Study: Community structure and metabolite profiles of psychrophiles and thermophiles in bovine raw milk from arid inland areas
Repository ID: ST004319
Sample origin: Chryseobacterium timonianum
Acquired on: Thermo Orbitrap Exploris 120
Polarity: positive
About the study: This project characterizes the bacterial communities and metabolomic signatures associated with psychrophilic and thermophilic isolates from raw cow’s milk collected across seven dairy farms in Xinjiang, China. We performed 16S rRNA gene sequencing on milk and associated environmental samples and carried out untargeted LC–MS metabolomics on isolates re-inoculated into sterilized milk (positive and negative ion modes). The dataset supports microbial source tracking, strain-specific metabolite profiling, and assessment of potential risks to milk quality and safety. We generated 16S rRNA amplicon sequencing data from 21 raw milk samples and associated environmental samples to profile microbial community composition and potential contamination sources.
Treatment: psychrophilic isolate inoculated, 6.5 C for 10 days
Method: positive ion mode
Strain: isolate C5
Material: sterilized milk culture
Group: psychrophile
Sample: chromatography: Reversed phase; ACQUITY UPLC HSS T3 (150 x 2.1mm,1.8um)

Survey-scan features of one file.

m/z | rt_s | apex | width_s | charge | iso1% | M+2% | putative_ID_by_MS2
210.124 | 51 | 1.1e6 | 2 | 1 | 9 | - | C10H16N3O2+
221.170 | 52 | 8.6e5 | 2 | 2 | 35 | - |
202.181 | 52 | 4.8e7 | 3 | 1 | 12 | 1 |
243.184 | 52 | 2.7e6 | 3 | 2 | 31 | - |
246.207 | 52 | 2.6e6 | 2 | 1 | 14 | - | C13H28NO3+
194.118 | 52 | 1.3e6 | 3 | 1 | 12 | - |
158.154 | 52 | 5.7e5 | 2 | 1 | 10 | - |
137.988 | 52 | 4.9e5 | 1 | - | - | - |
247.167 | 52 | 4.6e5 | 3 | 1 | 12 | - |
130.050 | 53 | 9.4e5 | 3 | 1 | 7 | - |
302.197 | 54 | 5.2e5 | 6 | 1 | 19 | - | C15H28NO5+
190.988 | 54 | 5.0e5 | 15 | - | - | - |
126.972 | 54 | 7.7e5 | 17 | - | - | - |
172.977 | 54 | 5.2e6 | 15 | 1 | 4 | 1 |
142.967 | 54 | 5.4e5 | 15 | - | - | - |
118.087 | 57 | 9.6e5 | 12 | - | - | - |
113.964 | 57 | 2.1e6 | 5 | - | - | - |
100.510 | 58 | 5.8e5 | 5 | - | - | - |
113.964 | 58 | 2.2e6 | 1 | 1 | 3 | 7 |
111.020 | 58 | 7.1e5 | 13 | - | - | - |
110.020 | 60 | 6.5e5 | 8 | - | - | - |
100.510 | 60 | 5.8e5 | 3 | - | - | - |
113.964 | 60 | 2.3e6 | 2 | - | - | - |
182.030 | 61 | 7.3e5 | 7 | - | - | - |
113.964 | 61 | 2.3e6 | 1 | - | - | - |
168.014 | 63 | 5.3e5 | 7 | 1 | 4 | 11 |
100.510 | 63 | 5.3e5 | 8 | - | - | - |
113.964 | 63 | 2.3e6 | 1 | - | - | - |
118.087 | 64 | 7.0e5 | 3 | - | - | - |
113.964 | 65 | 2.3e6 | 3 | - | - | - |
159.969 | 67 | 6.3e5 | 123 | - | - | - |
113.964 | 67 | 2.2e6 | 1 | - | - | - |
224.129 | 67 | 2.0e6 | 6 | - | - | - | C12H18NO3+
118.087 | 67 | 8.5e5 | 2 | - | - | - |
182.986 | 67 | 8.4e5 | 201 | - | - | - |
141.959 | 67 | 1.8e6 | 24 | 1 | 3 | 5 |
140.988 | 68 | 6.5e5 | 2 | 1 | 5 | - |
124.087 | 68 | 4.9e5 | 2 | 1 | 7 | - |
202.181 | 68 | 8.6e6 | 2 | 1 | 12 | 1 | 4-Hydroxy-1-(2-hydroxyethyl)-2,2,6,6-tetramethylpiperidine, C11H23NO2 [M+H]+
194.118 | 68 | 2.0e6 | 2 | - | - | - |
130.050 | 68 | 1.8e6 | 2 | 1 | 5 | - |
243.184 | 68 | 1.6e6 | 2 | 2 | 31 | - |
246.207 | 68 | 1.6e6 | 2 | 1 | 13 | - | C13H28NO3+
132.102 | 68 | 1.0e6 | 2 | 1 | 7 | - |
485.360 | 68 | 5.0e5 | 2 | 1 | 31 | 7 | C26H49N2O6+
111.021 | 68 | 4.9e5 | 4 | - | - | - |
137.988 | 68 | 9.2e5 | 17 | 1 | 6 | - |
118.087 | 69 | 8.3e5 | 5 | - | - | - |
113.964 | 69 | 2.2e6 | 3 | - | - | - |
158.003 | 70 | 5.6e5 | 182 | - | - | - |
111.021 | 72 | 6.7e5 | 6 | - | - | - |
113.964 | 72 | 2.2e6 | 7 | - | - | - |
116.017 | 74 | 9.5e5 | 3 | 1 | 5 | 4 |
195.123 | 76 | 7.7e5 | 4 | 1 | 9 | 1 |
176.972 | 77 | 5.9e5 | 146 | - | - | - |
118.087 | 77 | 7.0e5 | 5 | - | - | - |
111.021 | 78 | 6.1e5 | 3 | - | - | - |
141.959 | 79 | 1.2e6 | 74 | - | - | - |
158.962 | 79 | 3.6e6 | 88 | - | - | - |
186.957 | 79 | 1.0e6 | 156 | 1 | 5 | - |
148.977 | 79 | 4.6e5 | 136 | 1 | 3 | - |
243.184 | 80 | 4.6e6 | 4 | 2 | 29 | - |
113.964 | 80 | 2.2e6 | 3 | - | - | - |
130.967 | 80 | 5.6e5 | 125 | - | - | - |
302.197 | 80 | 1.8e6 | 3 | 1 | 17 | 2 | C15H28NO5+
118.087 | 80 | 6.8e5 | 3 | - | - | - |
111.021 | 81 | 5.8e5 | 2 | - | - | - |
113.964 | 82 | 2.1e6 | 4 | - | - | - |
111.021 | 84 | 5.9e5 | 2 | - | - | - |
111.021 | 86 | 5.3e5 | 6 | - | - | - |
113.964 | 88 | 2.0e6 | 5 | 1 | 3 | - |
221.170 | 88 | 6.2e5 | 6 | 2 | 25 | - |
113.964 | 92 | 2.0e6 | 4 | - | - | - |
239.150 | 97 | 5.3e5 | 5 | 1 | 12 | - |
113.964 | 102 | 2.0e6 | 6 | - | - | - |
118.087 | 111 | 7.3e5 | 40 | - | - | - |
113.964 | 112 | 1.9e6 | 2 | - | - | - |
113.964 | 116 | 1.9e6 | 5 | - | - | - |
113.964 | 118 | 1.8e6 | 2 | - | - | - |
178.134 | 119 | 7.4e5 | 11 | 1 | 12 | - |
113.964 | 123 | 1.8e6 | 2 | - | - | - |
113.964 | 128 | 1.8e6 | 4 | - | - | - |
200.048 | 130 | 2.2e6 | 6 | 1 | 10 | 34 | C9H11ClNO2+
113.964 | 134 | 1.8e6 | 22 | - | - | - |
192.077 | 146 | 8.3e5 | 7 | - | - | - |
113.964 | 154 | 1.7e6 | 1 | - | - | - |
158.962 | 156 | 2.3e6 | 99 | - | - | - |
113.964 | 158 | 1.7e6 | 4 | - | - | - |
113.964 | 161 | 1.7e6 | 4 | - | - | - |
113.964 | 162 | 1.7e6 | 9 | - | - | - |
114.092 | 163 | 2.6e6 | 6 | 1 | 7 | - |
141.959 | 164 | 9.0e5 | 87 | - | - | - |
113.964 | 179 | 1.6e6 | 4 | - | - | - |
113.964 | 183 | 1.6e6 | 2 | - | - | - |
113.964 | 184 | 1.5e6 | 2 | - | - | - |
113.964 | 186 | 1.5e6 | 3 | - | - | - |
118.087 | 188 | 7.5e5 | 76 | - | - | - |
113.964 | 189 | 1.5e6 | 2 | - | - | - |
113.964 | 193 | 1.5e6 | 2 | - | - | - |
256.851 | 200 | 5.0e6 | 4 | 3 | 46 | - |
384.773 | 200 | 3.8e6 | 4 | 2 | 46 | - |
113.964 | 201 | 1.5e6 | 11 | - | - | - |
242.176 | 202 | 2.1e6 | 3 | 3 | 47 | - |
362.760 | 202 | 8.7e5 | 3 | 2 | 41 | - |
316.213 | 202 | 9.7e5 | 6 | 1 | 19 | 3 | C16H30NO5+
118.087 | 203 | 7.3e5 | 11 | - | - | - |
406.786 | 205 | 6.1e5 | 4 | 2 | 52 | - |
271.527 | 206 | 8.5e5 | 4 | 3 | 49 | - |
290.190 | 209 | 7.4e5 | 4 | 3 | 47 | - |
434.781 | 209 | 4.8e5 | 3 | 2 | 54 | - |
113.964 | 210 | 1.4e6 | 4 | - | - | - |
286.145 | 211 | 3.3e6 | 4 | 1 | 18 | 2 | Coclaurine, C17H19NO3 [M+H]+
300.200 | 212 | 1.3e6 | 3 | 2 | 33 | - |
599.392 | 212 | 6.3e5 | 3 | 1 | 38 | 9 |
252.678 | 213 | 6.4e5 | 10 | - | - | - |
336.569 | 213 | 4.7e5 | 9 | 3 | 60 | - |
110.020 | 214 | 9.0e5 | 5 | - | - | - |
118.087 | 216 | 7.0e5 | 5 | - | - | - |
263.936 | 216 | 8.9e5 | 12 | - | - | - |
284.186 | 216 | 1.1e6 | 3 | 3 | 53 | - |
388.255 | 216 | 8.6e5 | 3 | - | - | - | C16H34O9 [M+NH4]+
425.776 | 216 | 6.5e5 | 3 | 2 | 54 | - |
351.244 | 217 | 1.0e6 | 13 | 1 | 7 | - |
526.362 | 217 | 1.0e6 | 14 | 2 | 74 | - |
294.862 | 218 | 3.5e6 | 3 | 3 | 50 | - |
441.789 | 218 | 2.0e6 | 5 | 2 | 52 | - |
300.200 | 218 | 3.6e6 | 3 | 2 | 34 | - |
263.685 | 218 | 1.4e6 | 12 | 1 | 2 | - |
351.579 | 218 | 6.2e5 | 14 | 3 | 41 | - |
113.964 | 218 | 1.4e6 | 6 | - | - | - |
599.392 | 218 | 7.6e5 | 3 | 1 | 33 | 8 |
280.186 | 219 | 1.2e6 | 3 | 3 | 54 | - |
118.087 | 220 | 7.0e5 | 4 | - | - | - |
278.186 | 220 | 8.4e5 | 3 | 2 | 32 | - |
111.020 | 220 | 4.6e5 | 4 | - | - | - |
113.964 | 222 | 1.3e6 | 4 | - | - | - |
432.281 | 224 | 9.4e5 | 3 | 1 | 21 | 4 |
292.193 | 226 | 5.9e5 | 11 | - | - | - |
214.064 | 228 | 1.6e6 | 2 | 1 | 11 | 33 | C10H13ClNO2+
476.308 | 229 | 8.6e5 | 3 | 1 | 23 | 4 |
113.964 | 229 | 1.2e6 | 2 | - | - | - |
332.873 | 230 | 7.8e5 | 3 | 3 | 52 | - |
111.020 | 231 | 5.0e5 | 11 | - | - | - |
314.176 | 232 | 6.0e5 | 3 | 1 | 19 | - |
170.118 | 233 | 2.9e6 | 2 | 1 | 9 | - | C9H16NO2+
210.111 | 233 | 1.3e6 | 2 | 1 | 10 | 3 |
188.129 | 233 | 9.7e5 | 2 | 1 | 10 | - |
520.334 | 233 | 7.1e5 | 2 | 1 | 25 | 6 | C22H50NO12+
118.087 | 233 | 7.1e5 | 2 | - | - | - |
149.118 | 235 | 2.8e6 | 3 | 1 | 7 | 1 | C7H17O3+
171.100 | 235 | 1.3e6 | 3 | 1 | 8 | - |
103.076 | 235 | 1.2e6 | 3 | 1 | 5 | 1 |
117.091 | 235 | 5.0e5 | 3 | 1 | 8 | - |
235.181 | 235 | 2.0e6 | 9 | - | - | - | C14H23N2O+
113.964 | 235 | 1.2e6 | 2 | - | - | - |
564.361 | 236 | 4.7e5 | 2 | 1 | 29 | 7 | C24H50O13 [M+NH4]+
357.216 | 237 | 1.1e6 | 3 | 2 | 44 | - |
113.964 | 238 | 1.1e6 | 3 | - | - | - |
111.021 | 239 | 4.7e5 | 2 | - | - | - |
118.087 | 241 | 6.3e5 | 3 | - | - | - |
113.964 | 242 | 1.1e6 | 3 | - | - | - |
118.087 | 243 | 6.2e5 | 2 | - | - | - |
111.020 | 244 | 6.1e5 | 4 | - | - | - |
113.964 | 244 | 1.2e6 | 2 | - | - | - |
198.128 | 245 | 1.2e7 | 2 | 1 | 16 | 1 | C14H16N+
242.155 | 245 | 6.1e6 | 2 | 1 | 17 | 1 | C16H20NO+
194.116 | 245 | 7.7e6 | 4 | 1 | 9 | 1 |
172.134 | 245 | 6.3e6 | 4 | 1 | 10 | - | C9H18NO2+
155.107 | 245 | 1.1e6 | 4 | 1 | 11 | - |
109.101 | 245 | 7.2e5 | 3 | 1 | 9 | - |
173.118 | 245 | 6.7e5 | 4 | 1 | 11 | - | C9H17O3+
141.959 | 247 | 5.9e5 | 21 | - | - | - |
118.087 | 248 | 6.1e5 | 6 | - | - | - |
430.245 | 248 | 7.2e5 | 2 | 1 | 22 | 4 |
118.087 | 251 | 6.3e5 | 7 | - | - | - |
110.020 | 252 | 1.7e6 | 44 | - | - | - |
113.964 | 255 | 9.8e5 | 3 | - | - | - |
507.298 | 256 | 8.0e5 | 2 | 1 | 34 | 6 |
113.964 | 257 | 8.3e5 | 3 | - | - | - |
218.212 | 258 | 8.1e5 | 2 | 1 | 13 | - |
113.964 | 260 | 8.4e5 | 9 | - | - | - |
118.087 | 260 | 4.6e5 | 3 | - | - | - |
239.090 | 261 | 5.1e6 | 3 | 1 | 11 | 1 |
217.108 | 261 | 1.1e6 | 3 | 1 | 11 | - |
272.114 | 262 | 8.8e5 | 2 | 1 | 14 | - |
312.106 | 262 | 6.2e5 | 2 | 1 | 14 | - |
290.124 | 262 | 5.7e5 | 2 | 1 | 15 | - |
220.109 | 263 | 6.2e5 | 2 | 1 | 11 | - |
306.138 | 267 | 5.3e5 | 2 | 1 | 18 | 33 | C16H21ClN3O+
501.345 | 267 | 2.3e6 | 2 | 1 | 31 | 5 |
558.309 | 267 | 7.2e5 | 2 | 1 | 34 | 7 | C32H40N5O4+
222.186 | 271 | 1.3e6 | 2 | 1 | 16 | - | C14H24NO+
558.330 | 271 | 1.3e6 | 3 | 1 | 31 | 7 |
113.964 | 272 | 7.7e5 | 5 | - | - | - |
118.087 | 273 | 4.7e5 | 2 | - | - | - |
592.315 | 275 | 1.4e6 | 2 | 1 | 35 | 8 |
207.125 | 276 | 5.0e5 | 5 | 1 | 11 | - | C10H15N4O+
220.131 | 276 | 7.4e5 | 2 | 1 | 12 | - |
198.149 | 276 | 4.6e5 | 2 | 1 | 12 | - |
113.964 | 276 | 8.4e5 | 2 | - | - | - |
572.346 | 277 | 5.3e5 | 2 | 1 | 36 | 7 |
110.020 | 278 | 2.1e6 | 19 | - | - | - |
326.122 | 279 | 5.4e5 | 2 | 1 | 15 | - |
286.129 | 279 | 1.0e6 | 2 | 1 | 14 | - | C13H20NO6+
304.140 | 279 | 5.7e5 | 2 | 1 | 14 | - |
113.964 | 280 | 8.5e5 | 5 | - | - | - |
515.324 | 280 | 1.1e6 | 2 | 1 | 30 | 6 |
118.087 | 281 | 4.9e5 | 2 | - | - | - |
212.165 | 283 | 5.1e5 | 3 | 1 | 13 | - | C12H22NO2+
178.123 | 283 | 4.6e5 | 2 | 1 | 13 | - | C11H16NO+
113.964 | 284 | 8.7e5 | 3 | - | - | - |
246.243 | 284 | 1.4e6 | 2 | 1 | 15 | - | C14H32NO2+
118.087 | 285 | 5.2e5 | 3 | - | - | - |
588.320 | 287 | 6.4e6 | 2 | 1 | 39 | 7 |
262.238 | 287 | 4.6e5 | 2 | 1 | 13 | - |
113.964 | 287 | 9.2e5 | 2 | - | - | - |
455.353 | 288 | 5.5e5 | 3 | 1 | 34 | 6 |
614.393 | 289 | 8.6e5 | 2 | 1 | 39 | 9 |
113.964 | 289 | 7.8e5 | 2 | - | - | - |
604.315 | 290 | 5.4e5 | 2 | 1 | 38 | 9 |
124.087 | 290 | 8.1e5 | 25 | - | - | - | C6H10N3+
113.964 | 291 | 7.9e5 | 1 | - | - | - |
628.408 | 292 | 3.2e6 | 3 | 1 | 38 | 9 |
118.087 | 293 | 5.0e5 | 4 | - | - | - |
648.377 | 293 | 1.1e6 | 2 | 1 | 40 | 10 | C36H50N5O6+
113.964 | 293 | 7.9e5 | 2 | - | - | - |
662.393 | 296 | 5.1e6 | 3 | 1 | 43 | 10 |
415.172 | 296 | 5.3e5 | 3 | 1 | 21 | - |
437.154 | 296 | 4.7e5 | 3 | 1 | 19 | - |
226.181 | 297 | 6.8e6 | 2 | 1 | 16 | 1 |
244.191 | 297 | 3.2e6 | 2 | 1 | 15 | 1 | C13H26NO3+
455.353 | 297 | 1.9e6 | 2 | 1 | 34 | 6 | C30H47O3+
266.173 | 297 | 1.8e6 | 2 | 1 | 14 | - |
113.964 | 297 | 8.2e5 | 4 | 1 | 3 | - |
118.087 | 297 | 4.9e5 | 7 | - | - | - |
359.328 | 299 | 2.6e6 | 2 | 1 | 23 | 3 | C20H43N2O3+
242.285 | 303 | 1.1e6 | 3 | 1 | 17 | - | C16H36N [M]+
113.964 | 303 | 7.3e5 | 5 | - | - | - |
318.301 | 304 | 1.1e6 | 2 | 1 | 22 | 2 |
439.260 | 304 | 5.9e6 | 2 | 1 | 28 | 5 |
236.163 | 305 | 6.9e5 | 4 | 1 | 13 | - |
214.181 | 305 | 5.5e5 | 4 | 1 | 12 | - |
118.087 | 305 | 4.9e5 | 5 | - | - | - |
274.275 | 308 | 2.2e7 | 2 | 1 | 17 | 2 |
285.291 | 308 | 4.7e6 | 3 | 1 | 18 | 1 |
429.188 | 308 | 5.2e5 | 3 | 1 | 23 | - |
118.087 | 308 | 4.9e5 | 3 | - | - | - |
318.301 | 309 | 1.0e7 | 2 | 1 | 19 | 2 |
230.249 | 309 | 6.0e6 | 2 | 1 | 14 | 1 |
334.296 | 309 | 5.2e6 | 2 | 1 | 19 | 3 | C18H40NO4+
124.087 | 309 | 1.2e6 | 20 | - | - | - | C6H10N3+
340.283 | 309 | 1.1e6 | 2 | 1 | 20 | 2 |
113.964 | 309 | 6.7e5 | 2 | - | - | - |
154.991 | 309 | 6.3e5 | 288 | - | - | - |
163.039 | 309 | 3.7e6 | 4 | 1 | 11 | - |
290.270 | 310 | 1.1e7 | 2 | 1 | 18 | 2 | C16H36NO3+
110.020 | 310 | 2.8e6 | 32 | - | - | - |
455.353 | 310 | 7.8e5 | 3 | 1 | 32 | 7 |
362.328 | 310 | 1.6e6 | 2 | 1 | 22 | 3 | C20H44NO4+
113.964 | 310 | 6.8e5 | 1 | - | - | - |
139.112 | 312 | 9.5e5 | 3 | 1 | 9 | - |
118.087 | 312 | 5.0e5 | 3 | - | - | - |
272.259 | 313 | 1.2e6 | 2 | 1 | 17 | - | C16H34NO2+
111.519 | 314 | 5.3e5 | 2 | - | - | - |
324.236 | 315 | 1.9e6 | 2 | 1 | 23 | 5 |
240.233 | 315 | 6.2e5 | 2 | - | - | - | C15H30NO+
302.270 | 315 | 4.9e5 | 3 | 1 | 15 | - | C17H36NO3+
343.296 | 316 | 5.0e6 | 3 | 1 | 22 | 3 | C19H39N2O3+
288.290 | 316 | 4.8e7 | 2 | 1 | 18 | 2 |
118.087 | 316 | 5.0e5 | 4 | - | - | - |
244.264 | 317 | 1.4e7 | 2 | 1 | 16 | 1 | C15H34NO+
339.023 | 317 | 9.0e5 | 2 | 1 | 11 | 8 |
361.005 | 317 | 5.3e5 | 3 | 1 | 15 | 9 |
256.264 | 318 | 7.2e5 | 3 | 1 | 15 | - |
110.020 | 319 | 2.8e6 | 4 | - | - | - |
149.024 | 319 | 2.1e6 | 1 | 1 | 10 | - |
455.353 | 319 | 9.1e5 | 4 | 1 | 36 | 8 |
124.087 | 319 | 1.5e6 | 14 | - | - | - | C6H10N3+
118.087 | 319 | 4.7e5 | 9 | - | - | - |
288.290 | 319 | 6.1e7 | 3 | 1 | 19 | 2 |
111.519 | 319 | 9.2e5 | 3 | - | - | - |
223.097 | 319 | 7.0e5 | 3 | 1 | 13 | - |
113.964 | 319 | 5.6e5 | 22 | - | - | - |
110.020 | 320 | 2.8e6 | 11 | - | - | - |
437.245 | 320 | 5.1e5 | 3 | 1 | 35 | - |
348.312 | 320 | 5.1e5 | 3 | 1 | 18 | - | C19H42NO4+
332.317 | 321 | 1.1e6 | 2 | 1 | 23 | - |
244.264 | 321 | 1.4e7 | 3 | 1 | 16 | 1 | C15H34NO+
286.275 | 321 | 6.0e5 | 3 | 1 | 23 | - | C17H36NO2+
304.286 | 321 | 3.1e7 | 2 | 1 | 19 | 2 | C17H38NO3+
228.196 | 321 | 2.2e7 | 4 | 1 | 14 | 1 | C13H26NO2+
193.159 | 321 | 1.4e6 | 4 | 1 | 14 | - | C13H21O+
175.149 | 321 | 9.4e5 | 4 | 1 | 13 | - | C13H19+
211.170 | 322 | 1.3e6 | 4 | 1 | 14 | - | C13H23O2+
229.181 | 322 | 4.6e5 | 4 | 1 | 22 | - |
250.178 | 322 | 1.2e7 | 5 | 1 | 15 | - |
163.112 | 322 | 2.1e6 | 2 | 1 | 13 | - | C11H15O+
443.234 | 322 | 9.6e5 | 2 | 1 | 30 | 4 |
316.285 | 323 | 9.3e5 | 3 | 1 | 18 | - | C18H38NO3+
336.261 | 323 | 9.4e5 | 5 | 1 | 7 | - |
302.270 | 323 | 5.6e5 | 3 | 1 | 21 | - | C17H36NO3+
279.094 | 324 | 1.2e6 | 3 | 1 | 20 | - |
336.596 | 324 | 5.9e5 | 5 | - | - | - |
301.076 | 324 | 4.8e5 | 3 | 1 | 20 | - |
286.275 | 325 | 1.1e6 | 2 | 1 | 19 | - | C17H36NO2+
111.519 | 325 | 9.5e5 | 4 | - | - | - |
364.268 | 325 | 1.1e6 | 2 | 1 | 22 | 4 |
221.191 | 325 | 6.4e5 | 2 | 1 | 19 | - |
111.519 | 326 | 9.4e5 | 1 | - | - | - |
324.237 | 327 | 1.4e7 | 2 | 1 | 20 | 4 |
124.087 | 327 | 1.5e6 | 2 | - | - | - | C6H10N3+
118.087 | 327 | 4.8e5 | 12 | - | - | - |
203.180 | 328 | 6.6e5 | 5 | 1 | 16 | - | C15H23+
124.087 | 328 | 1.4e6 | 1 | - | - | - | C6H10N3+
223.064 | 329 | 7.6e5 | 2 | - | - | - |
124.087 | 330 | 1.5e6 | 2 | - | - | - | C6H10N3+
302.306 | 331 | 1.9e6 | 3 | 1 | 20 | - |
158.154 | 332 | 3.0e6 | 3 | 1 | 11 | - | C9H20NO+
318.301 | 332 | 5.8e5 | 3 | 1 | 19 | - |
346.333 | 332 | 4.9e5 | 3 | 1 | 19 | - |
258.280 | 332 | 1.1e6 | 3 | 1 | 17 | - |
423.266 | 332 | 5.5e5 | 5 | 1 | 28 | 5 |
557.104 | 333 | 4.6e6 | 3 | 1 | 30 | 9 |
552.148 | 333 | 7.4e5 | 2 | 1 | 32 | 8 |
427.097 | 333 | 5.9e5 | 2 | 1 | 28 | 8 |
225.149 | 334 | 6.9e5 | 2 | 1 | 14 | - |
421.250 | 335 | 5.6e6 | 3 | 1 | 30 | - |
110.020 | 335 | 1.8e6 | 2 | - | - | - |
455.353 | 335 | 8.1e5 | 5 | 1 | 32 | 6 | C30H47O3+
438.138 | 335 | 7.5e5 | 3 | 1 | 23 | 4 |
433.183 | 335 | 6.7e5 | 3 | 1 | 19 | - |
364.268 | 337 | 2.0e6 | 2 | 1 | 25 | 4 | C22H38NOS+
495.128 | 337 | 6.0e5 | 2 | 1 | 26 | 7 |
112.018 | 338 | 9.4e5 | 50 | - | - | - |
100.011 | 338 | 9.1e5 | 41 | - | - | - |
111.020 | 338 | 2.3e6 | 53 | - | - | - |
362.299 | 338 | 1.0e6 | 3 | - | - | - |
110.020 | 339 | 1.7e6 | 18 | - | - | - |
272.296 | 339 | 8.3e6 | 2 | 1 | 18 | 2 | C17H38NO+
226.123 | 340 | 2.1e6 | 2 | 1 | 15 | - | C15H16NO+
111.519 | 340 | 1.6e6 | 11 | - | - | - |
423.265 | 340 | 8.4e5 | 3 | 1 | 25 | 7 | C26H35N2O3+
415.213 | 340 | 5.0e5 | 3 | 1 | 26 | - |
437.195 | 340 | 1.2e6 | 2 | 1 | 25 | - |
172.170 | 340 | 7.0e5 | 3 | 1 | 13 | - | C10H22NO+
419.234 | 340 | 6.0e5 | 3 | 1 | 33 | - |
316.322 | 342 | 3.2e7 | 3 | 1 | 21 | 2 | C19H42NO2+
362.299 | 343 | 3.1e6 | 3 | 2 | 45 | - |
360.348 | 343 | 5.6e5 | 2 | 1 | 24 | - | C21H46NO3+
723.590 | 343 | 7.3e5 | 3 | 1 | 47 | 14 |
314.306 | 343 | 5.0e5 | 3 | 1 | 24 | - | C19H40NO2+
332.317 | 343 | 1.4e7 | 2 | 1 | 20 | 2 | C19H42NO3+
272.296 | 343 | 7.9e6 | 3 | 1 | 17 | 2 | C17H38NO+
111.519 | 344 | 1.5e6 | 4 | - | - | - |
492.295 | 344 | 1.3e6 | 2 | 1 | 31 | - |
421.250 | 344 | 4.9e5 | 4 | 1 | 31 | - |
304.301 | 344 | 1.2e7 | 2 | 1 | 24 | 2 | C21H38N [M]+
327.009 | 345 | 6.5e5 | 3 | 1 | 13 | 108 |
345.605 | 346 | 4.7e5 | 9 | - | - | - |
314.306 | 347 | 7.8e5 | 2 | 1 | 22 | - | C19H40NO2+
111.519 | 347 | 1.5e6 | 5 | - | - | - |
768.540 | 348 | 1.5e6 | 2 | 1 | 54 | 13 |
376.260 | 348 | 2.1e7 | 2 | 1 | 23 | 3 | C21H34N3O3+
393.287 | 348 | 2.0e7 | 3 | 1 | 24 | 3 |
398.242 | 348 | 2.0e7 | 3 | 1 | 24 | 3 |
421.319 | 348 | 9.5e6 | 3 | 1 | 27 | 4 |
773.495 | 348 | 1.4e6 | 2 | 1 | 45 | 13 |
419.303 | 348 | 6.5e5 | 2 | 1 | 29 | - |
404.125 | 349 | 3.6e6 | 3 | 1 | 22 | 4 |
426.107 | 349 | 3.6e6 | 2 | 1 | 24 | 4 |
335.234 | 349 | 4.7e5 | 2 | 1 | 20 | - |
179.107 | 349 | 2.5e6 | 3 | 1 | 12 | - | C11H15O2+
289.122 | 350 | 8.7e5 | 3 | 1 | 15 | 31 | C15H17ClN4 [M+H]+
124.087 | 351 | 2.4e6 | 21 | - | - | - | C6H10N3+
453.169 | 351 | 1.1e6 | 3 | 1 | 25 | 9 |
460.271 | 351 | 9.9e6 | 3 | 1 | 29 | 5 | C26H38NO6+
415.213 | 351 | 2.4e7 | 3 | 1 | 27 | 4 | C24H31O6+
432.239 | 351 | 8.2e6 | 3 | 1 | 28 | 5 |
851.400 | 351 | 3.2e6 | 2 | 1 | 56 | 16 |
846.444 | 351 | 8.2e5 | 2 | 1 | 58 | 19 |
119.086 | 351 | 6.0e5 | 3 | 1 | 9 | - |
281.139 | 351 | 5.7e5 | 3 | 1 | 15 | - | C15H21O5+
437.195 | 352 | 2.4e7 | 3 | 1 | 26 | 4 |
744.543 | 352 | 6.1e5 | 2 | 1 | 49 | - |
330.338 | 352 | 4.1e7 | 2 | 1 | 22 | 2 | C20H44NO2+
766.524 | 352 | 1.1e6 | 2 | 1 | 45 | 13 |
111.520 | 353 | 1.4e6 | 2 | 1 | 6 | - |
374.364 | 353 | 1.3e6 | 2 | 1 | 24 | 6 |
346.333 | 354 | 9.7e6 | 3 | 1 | 21 | 3 |
256.228 | 354 | 1.1e6 | 4 | 1 | 17 | - | C15H30NO2+
286.311 | 354 | 5.4e6 | 3 | 1 | 20 | 2 |
325.028 | 354 | 2.1e6 | 2 | 1 | 15 | 95 | C12H15Cl3N2O2 [M+H]+
329.022 | 354 | 6.1e5 | 2 | 1 | 13 | 9 |
323.148 | 354 | 9.8e5 | 4 | 1 | 18 | - |
124.087 | 355 | 2.7e6 | 4 | - | - | - | C6H10N3+
111.520 | 355 | 1.3e6 | 2 | - | - | - |
399.327 | 355 | 4.6e5 | 2 | 1 | 26 | - |
124.087 | 356 | 2.6e6 | 1 | - | - | - | C6H10N3+
376.315 | 356 | 7.4e5 | 3 | 2 | 53 | - |
242.285 | 357 | 5.4e5 | 3 | 1 | 22 | - | C16H36N+
